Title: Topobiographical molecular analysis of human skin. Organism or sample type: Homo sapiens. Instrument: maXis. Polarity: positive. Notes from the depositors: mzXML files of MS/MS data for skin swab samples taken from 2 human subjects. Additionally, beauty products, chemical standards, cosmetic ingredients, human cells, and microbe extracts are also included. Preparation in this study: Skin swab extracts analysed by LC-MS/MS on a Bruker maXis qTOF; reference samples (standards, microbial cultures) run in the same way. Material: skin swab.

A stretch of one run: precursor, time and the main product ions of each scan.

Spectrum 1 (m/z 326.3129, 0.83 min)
103.0762;7, 117.0888;7, 124.1251;7, 139.1136;7, 171.9814;8, 215.2026;7, 267.2652;20, 285.2767;100, 286.2804;38, 287.2773;13, 301.9958;7, 303.2906;27, 304.2908;9, 307.9397;7

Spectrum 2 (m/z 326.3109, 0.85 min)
117.0936;8, 131.1071;14, 133.0837;8, 139.1160;8, 171.1378;8, 179.0905;9, 195.2127;8, 265.2498;11, 267.2688;26, 268.2751;11, 285.2776;100, 286.2788;34, 303.2876;23, 304.2890;21

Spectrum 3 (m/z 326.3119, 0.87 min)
95.0874;6, 97.1014;10, 109.1030;7, 123.1167;8, 137.1292;9, 177.1112;6, 187.1586;7, 195.1710;7, 201.1810;7, 267.2711;21, 268.2680;12, 285.2782;100, 286.2822;18, 303.2883;23

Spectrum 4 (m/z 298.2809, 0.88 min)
95.0855;6, 109.1051;6, 115.0753;6, 137.1322;5, 159.1366;5, 195.0404;4, 239.2378;10, 240.2426;5, 257.2472;100, 258.2494;36, 259.2505;9, 275.2585;21, 279.1301;6, 279.2270;5

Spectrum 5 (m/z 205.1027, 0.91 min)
114.9696;10, 115.0546;7, 118.0638;7, 132.0836;12, 144.0759;8, 145.9267;7, 146.0599;28, 147.0614;7, 151.0779;6, 159.0910;6, 163.8766;6, 163.9384;10, 188.0701;100, 189.0719;20

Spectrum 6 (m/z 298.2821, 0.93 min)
103.0753;7, 109.1029;5, 117.0907;7, 138.1374;6, 159.1384;7, 169.0583;6, 177.1613;7, 221.2239;6, 239.2372;17, 257.2466;100, 258.2496;12, 275.2563;24, 279.1293;7, 280.1141;6

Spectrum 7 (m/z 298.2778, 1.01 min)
95.0835;8, 125.0994;6, 143.0334;6, 145.1239;6, 146.1220;6, 164.9985;6, 239.2369;11, 257.2453;100, 257.3014;7, 258.2494;31, 275.2568;29, 276.2606;8, 279.1369;10, 280.1201;15

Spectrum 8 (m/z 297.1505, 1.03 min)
89.0602;6, 95.0856;7, 109.1020;6, 111.1184;6, 125.1306;6, 131.1048;6, 187.1694;7, 239.2354;16, 257.2480;100, 258.2478;15, 275.2550;31, 276.2690;8, 277.2628;7, 279.1382;8

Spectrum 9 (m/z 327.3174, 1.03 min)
103.0762;7, 111.1168;5, 115.0774;4, 127.1476;4, 173.1531;5, 248.9884;4, 250.2599;5, 267.2653;12, 268.2698;4, 285.2776;100, 286.2824;24, 287.2835;8, 303.2890;28, 304.2925;8

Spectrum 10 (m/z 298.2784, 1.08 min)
109.1004;6, 117.0917;10, 165.1595;6, 173.1560;6, 201.1868;6, 211.0661;11, 239.2341;15, 257.2463;100, 258.2502;29, 275.2557;25, 276.2578;7, 279.1280;14, 280.1141;8, 296.2913;6

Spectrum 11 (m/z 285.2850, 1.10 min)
97.1019;31, 103.0788;31, 107.0827;85, 117.0857;31, 125.0939;34, 139.1106;63, 145.1204;100, 149.1318;50, 159.1370;43, 163.1450;46, 187.1714;34, 209.1934;44, 217.0411;31, 270.2809;36

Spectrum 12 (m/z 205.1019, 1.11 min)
106.0688;8, 115.0554;15, 118.0660;8, 128.9489;13, 130.0667;9, 143.0708;13, 144.0807;9, 146.0592;45, 147.0651;9, 159.0908;10, 163.9389;9, 170.0607;9, 188.0702;100, 189.0719;31

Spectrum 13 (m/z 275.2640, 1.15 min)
111.0798;100, 112.0816;11, 129.0664;40, 130.0496;58, 131.0502;10, 145.0570;11, 147.0757;49, 148.0760;15, 173.0536;11, 239.1380;24, 240.1202;19, 257.1479;55, 257.2459;20, 258.2476;11

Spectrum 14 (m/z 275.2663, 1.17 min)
101.0696;13, 111.0792;100, 112.0838;16, 128.1056;20, 129.0664;52, 130.0505;60, 145.0593;10, 147.0751;82, 239.1383;18, 240.1187;19, 257.1495;84, 257.2477;40, 258.1491;14, 258.2537;11

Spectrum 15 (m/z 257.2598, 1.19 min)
89.0611;78, 97.0627;61, 103.0738;67, 109.0980;91, 111.0807;85, 125.0988;76, 129.0638;83, 140.1167;54, 147.0749;100, 149.1322;98, 153.1287;50, 173.1567;70, 187.1609;67, 201.1826;56

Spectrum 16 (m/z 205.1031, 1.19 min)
115.0540;11, 118.0644;21, 130.0643;11, 135.9428;11, 142.0633;12, 143.0712;13, 145.0655;8, 146.0587;36, 150.0242;9, 165.0445;9, 170.0549;8, 171.0675;9, 188.0709;100, 189.0722;27

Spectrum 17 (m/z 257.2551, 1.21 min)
97.1008;41, 103.0741;90, 111.0791;100, 117.0916;52, 125.0930;67, 130.0479;90, 139.1110;37, 145.1188;60, 149.1352;83, 159.1370;52, 163.1459;57, 173.1517;42, 201.1815;68, 213.9221;51

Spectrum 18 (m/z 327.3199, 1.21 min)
128.1577;5, 135.1151;5, 139.1114;9, 154.1778;6, 167.1508;5, 183.0956;5, 199.9832;5, 249.2541;8, 267.2675;33, 268.2695;5, 285.2785;100, 286.2828;28, 303.2873;33, 304.2941;11

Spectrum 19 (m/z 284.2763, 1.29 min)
103.0743;78, 108.0913;31, 109.1023;36, 117.0898;70, 124.1186;30, 125.0956;51, 135.1189;46, 139.1112;65, 159.1384;43, 163.1466;48, 167.1397;43, 199.1716;31, 247.2417;49, 265.2537;100

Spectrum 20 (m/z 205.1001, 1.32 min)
115.0517;4, 116.0542;4, 117.0566;8, 118.0641;6, 119.0699;3, 146.0593;20, 147.0641;10, 159.0918;6, 163.9385;8, 170.0578;4, 184.9999;4, 186.9562;3, 188.0695;100, 189.0704;9

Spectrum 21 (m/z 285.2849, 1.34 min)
103.0741;100, 109.1024;61, 115.0754;46, 121.0979;49, 125.0940;91, 125.1323;58, 131.1043;53, 135.1178;57, 145.1208;62, 149.1334;58, 187.1725;61, 195.1706;50, 229.2192;53, 247.2428;77

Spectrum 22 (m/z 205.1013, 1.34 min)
103.0563;5, 115.0531;11, 117.0575;12, 118.0650;17, 120.0221;5, 123.1150;5, 143.0752;10, 146.0598;15, 159.0906;6, 170.0602;7, 179.0108;5, 181.9634;5, 188.0698;100, 189.0741;16

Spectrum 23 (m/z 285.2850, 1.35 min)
103.0744;100, 117.0903;48, 125.0970;39, 131.1057;31, 132.1073;28, 145.1264;28, 167.1411;30, 173.1502;30, 187.1676;38, 195.1692;28, 201.1836;38, 215.1992;52, 229.2134;29, 247.2412;43

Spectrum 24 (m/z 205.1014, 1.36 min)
91.0525;4, 115.0546;14, 117.0553;6, 118.0395;4, 118.0643;19, 127.0527;5, 128.0159;4, 143.0729;14, 143.1096;5, 146.0596;37, 159.0923;10, 171.0988;7, 188.0699;100, 189.0738;9

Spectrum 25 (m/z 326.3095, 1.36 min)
95.0837;6, 113.1300;4, 127.1469;6, 159.1370;4, 163.1507;6, 249.2489;5, 267.2673;19, 268.2703;8, 283.2589;4, 285.2783;100, 286.2818;20, 303.2887;26, 304.2868;14, 326.3058;5

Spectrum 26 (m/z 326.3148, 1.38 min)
111.0797;7, 123.1149;6, 151.1465;6, 201.1861;6, 213.1852;5, 215.1928;5, 267.2660;22, 268.2704;6, 285.2774;100, 286.2807;22, 287.2802;6, 288.2901;6, 303.2876;16, 304.2899;9

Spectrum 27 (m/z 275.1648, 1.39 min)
101.0699;11, 111.0804;100, 128.1059;14, 129.0662;37, 130.0494;38, 147.0761;81, 173.0536;21, 211.1431;10, 212.1299;9, 239.1377;17, 240.1246;31, 257.1493;52, 257.2458;39, 258.2485;14

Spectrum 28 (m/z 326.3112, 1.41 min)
97.1039;5, 98.1075;5, 103.0747;5, 109.0983;15, 127.1469;7, 137.1313;8, 174.1628;5, 201.1834;6, 267.2661;16, 268.2661;6, 285.2778;100, 286.2827;15, 303.2868;20, 304.2975;6

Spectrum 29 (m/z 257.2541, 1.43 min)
103.0749;100, 107.0872;33, 109.1001;46, 111.0805;66, 117.0901;65, 125.0969;30, 129.0635;38, 131.1052;60, 132.1129;29, 139.1118;40, 145.1246;38, 147.0755;45, 159.1364;34, 219.2086;28

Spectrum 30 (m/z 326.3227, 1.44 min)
105.0332;4, 107.0839;4, 109.1031;4, 113.0940;4, 123.1132;7, 133.0894;4, 137.1299;4, 152.9483;4, 265.2513;7, 267.2691;12, 285.2781;100, 286.2822;24, 303.2881;13, 304.2909;5

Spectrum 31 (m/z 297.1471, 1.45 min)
95.0842;5, 123.0546;6, 123.1156;6, 131.1093;7, 153.1282;4, 156.0719;4, 169.0574;8, 221.2256;5, 237.2219;5, 239.2370;11, 257.2481;100, 258.2499;17, 275.2561;24, 279.1294;6

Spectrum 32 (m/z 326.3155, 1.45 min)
103.0776;7, 117.0922;5, 137.1307;5, 155.1865;4, 195.1709;5, 219.1933;4, 229.2147;5, 266.2514;4, 267.2654;13, 268.2716;5, 285.2780;100, 286.2803;33, 303.2904;23, 304.2935;4

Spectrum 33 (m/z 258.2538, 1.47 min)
95.0855;23, 103.0754;100, 111.0794;23, 117.0912;49, 121.1019;25, 129.0651;22, 130.0485;34, 131.1060;29, 135.1137;23, 145.1215;33, 147.0751;56, 178.1658;26, 187.1717;27, 216.2109;22

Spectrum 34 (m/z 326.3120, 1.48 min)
95.0861;4, 109.1042;5, 123.1175;4, 137.1355;3, 157.1219;3, 163.1533;3, 173.1527;4, 265.2612;4, 267.2674;15, 268.2673;3, 285.2770;100, 286.2805;12, 303.2899;18

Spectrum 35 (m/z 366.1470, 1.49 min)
196.0831;71, 264.0709;65, 267.2667;47, 285.2923;38, 293.2601;100, 328.2697;94, 339.2676;85, 340.2791;76, 359.2321;47, 361.3798;68, 363.2281;71

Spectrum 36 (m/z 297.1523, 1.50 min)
109.1005;8, 117.0910;10, 125.0950;8, 137.1308;6, 169.0591;5, 187.1704;4, 211.0680;5, 239.2368;16, 257.2470;100, 258.2501;15, 275.2556;24, 276.2625;9, 279.1316;7, 280.1118;5

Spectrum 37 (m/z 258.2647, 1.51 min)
103.0755;53, 111.0787;70, 117.0885;89, 123.1172;47, 124.1185;39, 125.0938;55, 130.0491;100, 143.1049;65, 145.1206;52, 147.0749;64, 173.1456;45, 187.1749;44, 201.1841;58, 233.2096;50

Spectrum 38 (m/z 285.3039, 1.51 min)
97.0994;63, 103.0754;61, 117.0899;75, 121.1017;85, 125.1306;65, 153.1261;58, 159.1362;68, 163.1476;89, 173.1550;100, 177.1607;73, 187.1684;96, 191.1755;62, 201.1830;75, 265.2524;56

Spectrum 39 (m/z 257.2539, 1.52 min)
95.0863;50, 101.0576;68, 103.0744;96, 104.0798;52, 111.0790;100, 125.0957;80, 130.0502;81, 131.1071;89, 135.1146;76, 147.0760;100, 187.1696;65, 201.1832;67, 219.2129;65, 237.2184;57

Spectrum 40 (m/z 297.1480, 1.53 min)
95.0150;4, 113.0962;5, 113.1279;4, 117.0910;11, 123.1153;13, 127.1065;6, 165.1595;4, 226.9521;5, 239.2345;14, 257.2463;100, 258.2512;16, 275.2573;18, 279.1280;12, 280.1111;6

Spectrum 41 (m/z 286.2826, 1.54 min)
95.0852;31, 103.0737;63, 109.1017;87, 111.1149;37, 117.0894;59, 123.1171;46, 125.0949;39, 135.1141;40, 177.1587;35, 179.0798;27, 187.1711;54, 209.1933;29, 265.2513;38, 286.2829;100

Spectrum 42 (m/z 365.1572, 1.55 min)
135.1142;76, 157.0122;76, 207.9672;76, 272.2127;79, 277.9800;76, 285.2767;69, 301.0774;79, 315.2321;100, 337.0884;66, 347.2790;93, 348.3134;69, 354.9457;79, 363.2442;48

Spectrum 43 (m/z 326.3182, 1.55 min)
103.0749;8, 109.1010;5, 123.1149;6, 135.1165;10, 137.1315;8, 145.1252;6, 159.1369;5, 266.2518;5, 267.2664;16, 285.2784;100, 286.2788;29, 300.8394;5, 303.2876;14, 304.2893;7

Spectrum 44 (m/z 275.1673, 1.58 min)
101.0695;5, 111.0800;84, 112.0825;9, 128.1048;12, 129.0655;57, 130.0499;65, 147.0759;62, 173.0530;9, 211.1425;5, 239.1391;14, 240.1221;13, 257.1485;100, 257.2474;20, 258.1477;8

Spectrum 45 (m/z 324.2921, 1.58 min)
103.0735;8, 123.1178;7, 131.1078;4, 137.1292;5, 201.1868;4, 215.2056;4, 265.2583;7, 267.2710;18, 268.2665;5, 285.2763;100, 286.2799;16, 302.9468;4, 303.2873;20, 309.0608;5

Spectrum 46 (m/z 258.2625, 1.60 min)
103.0751;87, 109.1018;37, 111.0807;84, 125.0940;45, 129.0667;32, 130.0495;100, 131.1048;39, 135.1158;43, 145.1222;56, 147.0776;79, 153.1251;34, 187.1672;53, 201.1826;42, 237.2184;39

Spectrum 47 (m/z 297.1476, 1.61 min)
95.0855;10, 103.0742;6, 109.1005;7, 117.0896;7, 130.1641;4, 211.0724;4, 214.0871;4, 221.2260;7, 239.2367;58, 240.2392;14, 257.2465;100, 258.2516;18, 275.2559;27, 283.1618;3

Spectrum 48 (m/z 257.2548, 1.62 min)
95.0906;19, 103.0702;27, 111.0801;100, 125.0958;21, 129.0657;24, 130.0508;34, 135.1165;21, 139.1127;34, 147.0768;57, 163.1464;21, 177.1599;26, 178.1658;19, 187.1717;28, 215.2009;21

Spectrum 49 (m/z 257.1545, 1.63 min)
101.0677;35, 109.1032;45, 111.0795;100, 112.0836;34, 117.0913;36, 129.0641;80, 130.0486;36, 147.0762;72, 149.1319;47, 173.1526;36, 187.1706;38, 201.1804;38, 215.1999;31, 240.1217;35

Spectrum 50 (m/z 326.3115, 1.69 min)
95.0868;5, 97.1000;4, 109.1022;9, 123.1182;4, 137.1330;5, 193.1985;6, 247.2442;6, 265.2525;8, 267.2679;13, 268.2713;6, 285.2782;100, 286.2816;32, 303.2892;24, 304.2953;6

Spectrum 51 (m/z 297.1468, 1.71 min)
103.0763;4, 221.2270;4, 237.2192;4, 239.2366;51, 240.1279;4, 240.2369;11, 241.2520;5, 257.2464;100, 258.2486;24, 259.0390;4, 268.0728;5, 275.2558;16, 276.2615;7, 280.1120;6

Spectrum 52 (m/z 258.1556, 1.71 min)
103.0734;48, 111.0809;100, 115.0732;65, 117.0915;40, 129.0635;65, 130.0478;40, 131.1033;42, 133.0860;30, 147.0759;54, 163.0101;31, 186.9384;30, 191.1837;33, 211.0292;35, 237.2161;37

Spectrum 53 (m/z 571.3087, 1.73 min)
133.0814;7, 279.1270;11, 297.1415;100, 298.1463;17, 312.3058;7, 319.1283;7, 485.1449;8, 486.8937;11, 494.0027;8, 498.3089;7, 509.9911;7, 512.3285;7, 519.8893;8, 520.3337;7

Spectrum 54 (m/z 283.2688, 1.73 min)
103.0754;100, 107.0861;57, 117.0932;41, 123.1194;40, 125.0969;84, 131.1076;43, 139.1090;63, 143.1073;78, 153.1316;62, 167.1410;59, 177.1615;95, 201.1838;46, 215.2028;43, 243.2373;52

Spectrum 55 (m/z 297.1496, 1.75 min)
139.1138;4, 171.0977;4, 177.0346;3, 193.0079;4, 239.2355;60, 240.2361;7, 251.8390;4, 256.9633;4, 257.2461;100, 258.2511;21, 275.2558;23, 276.2615;6, 278.1771;4, 279.1323;5

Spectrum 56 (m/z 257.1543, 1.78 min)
97.1003;22, 101.0696;30, 111.0810;54, 117.0900;29, 125.0942;19, 128.1063;20, 129.0650;72, 130.0494;68, 139.1082;21, 145.1186;18, 147.0760;100, 173.1568;19, 187.1702;20, 205.1784;33

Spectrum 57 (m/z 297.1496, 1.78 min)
109.0995;6, 136.0773;5, 151.0444;9, 152.0363;5, 197.2066;5, 239.2370;49, 240.2379;6, 244.2117;6, 257.2463;100, 258.2491;11, 275.2593;19, 276.2591;6, 279.1291;8, 280.1163;6

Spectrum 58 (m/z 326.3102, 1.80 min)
95.0850;10, 109.1013;5, 123.1172;6, 127.1484;4, 165.1661;3, 173.1538;4, 181.1558;4, 267.2674;17, 285.2778;100, 286.2823;15, 303.2891;13

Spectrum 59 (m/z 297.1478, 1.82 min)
123.1194;4, 139.1466;4, 151.0452;4, 152.0302;6, 169.0842;4, 239.2352;45, 240.2400;10, 257.2481;100, 258.2489;21, 272.9318;4, 275.2577;19, 277.1284;4, 281.2570;4, 285.0486;4

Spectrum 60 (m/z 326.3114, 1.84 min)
103.0754;13, 109.1021;6, 131.1049;6, 137.1332;6, 151.1441;7, 160.1393;4, 180.1858;4, 181.0809;4, 249.2607;4, 267.2699;14, 285.2787;100, 286.2792;13, 289.2565;4, 303.2881;25
